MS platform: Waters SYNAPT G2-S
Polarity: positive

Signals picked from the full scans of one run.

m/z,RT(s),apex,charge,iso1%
439.171,1020,2.7e2,-,-
422.936,1020,2.3e2,-,-
551.625,1020,1.9e2,-,-
400.968,1020,1.8e2,-,-
174.088,1020,1.5e2,-,-
209.172,1020,1.5e2,-,-
802.248,1020,1.5e2,-,-
436.946,1021,3.1e2,-,-
369.014,1021,2.7e2,-,-
413.263,1021,2.7e2,-,-
537.161,1021,2.1e2,-,-
257.968,1021,1.9e2,-,-
384.999,1022,3.6e2,-,-
422.964,1022,3.0e2,-,-
285.009,1022,3.0e2,-,-
213.113,1022,1.9e2,-,-
438.914,1022,1.8e2,-,-
125.039,1022,1.8e2,-,-
466.990,1023,3.7e2,-,-
136.940,1023,2.2e2,-,-
833.226,1023,2.1e2,-,-
170.130,1024,3.8e2,-,-
102.969,1024,2.4e2,-,-
496.950,1024,2.0e2,-,-
280.960,1025,2.2e2,-,-
140.988,1027,4.0e2,-,-
182.014,1027,2.3e2,-,-
160.045,1028,3.0e2,-,-
139.123,1028,2.2e2,-,-
101.020,1029,3.2e2,-,-
406.985,1029,2.3e2,-,-
801.242,1029,2.2e2,-,-
335.340,1029,2.0e2,-,-
370.018,1029,1.9e2,-,-
460.475,1029,1.9e2,-,-
687.203,1030,4.5e2,-,-
354.285,1030,3.8e2,-,-
126.999,1030,3.1e2,-,-
422.942,1030,2.0e2,-,-
166.053,1030,1.9e2,-,-
124.036,1030,1.4e2,-,-
781.142,1031,3.1e2,-,-
406.995,1031,2.6e2,-,-
430.243,1031,2.4e2,-,-
438.948,1031,1.9e2,-,-
227.022,1031,1.8e2,-,-
761.206,1031,1.8e2,-,-
233.078,1031,1.5e2,-,-
663.450,1031,1.4e2,-,-
467.005,1031,1.4e2,-,-
288.041,1032,3.2e2,-,-
100.025,1032,2.7e2,-,-
625.312,1032,2.4e2,-,-
460.481,1032,1.8e2,-,-
362.964,1032,1.7e2,-,-
376.216,1032,1.7e2,-,-
622.985,1032,1.6e2,-,-
751.213,1032,1.4e2,-,-
280.097,1032,1.4e2,-,-
340.983,1034,3.3e2,-,-
243.988,1034,3.1e2,-,-
496.955,1034,2.6e2,-,-
355.069,1034,1.9e2,-,-
310.011,1034,1.7e2,-,-
707.130,1034,1.6e2,-,-
376.929,1035,3.0e2,-,-
429.245,1035,2.5e2,-,-
264.989,1035,2.4e2,-,-
762.218,1035,2.3e2,-,-
370.025,1035,2.1e2,-,-
156.965,1035,2.0e2,-,-
328.008,1035,1.9e2,-,-
450.025,1035,1.7e2,-,-
291.074,1035,1.5e2,-,-
385.029,1035,1.3e2,-,-
265.001,1036,2.1e2,-,-
145.034,1036,2.1e2,-,-
260.959,1036,2.0e2,-,-
613.180,1036,1.6e2,-,-
503.334,1036,1.5e2,-,-
136.940,1037,4.2e2,-,-
165.113,1037,3.8e2,-,-
457.269,1037,1.8e2,-,-
438.915,1037,1.4e2,-,-
506.981,1037,1.4e2,-,-
200.988,1037,1.4e2,-,-
405.989,1038,3.1e2,-,-
184.001,1038,2.9e2,-,-
422.987,1038,2.8e2,-,-
289.038,1038,2.4e2,-,-
780.153,1038,2.3e2,-,-
356.961,1038,1.9e2,-,-
345.074,1038,1.7e2,-,-
715.161,1038,1.6e2,-,-
142.987,1038,1.5e2,-,-
226.039,1038,1.4e2,-,-
172.944,1038,1.4e2,-,-
203.064,1038,1.4e2,-,-
103.006,1039,4.1e2,-,-
759.206,1039,2.4e2,-,-
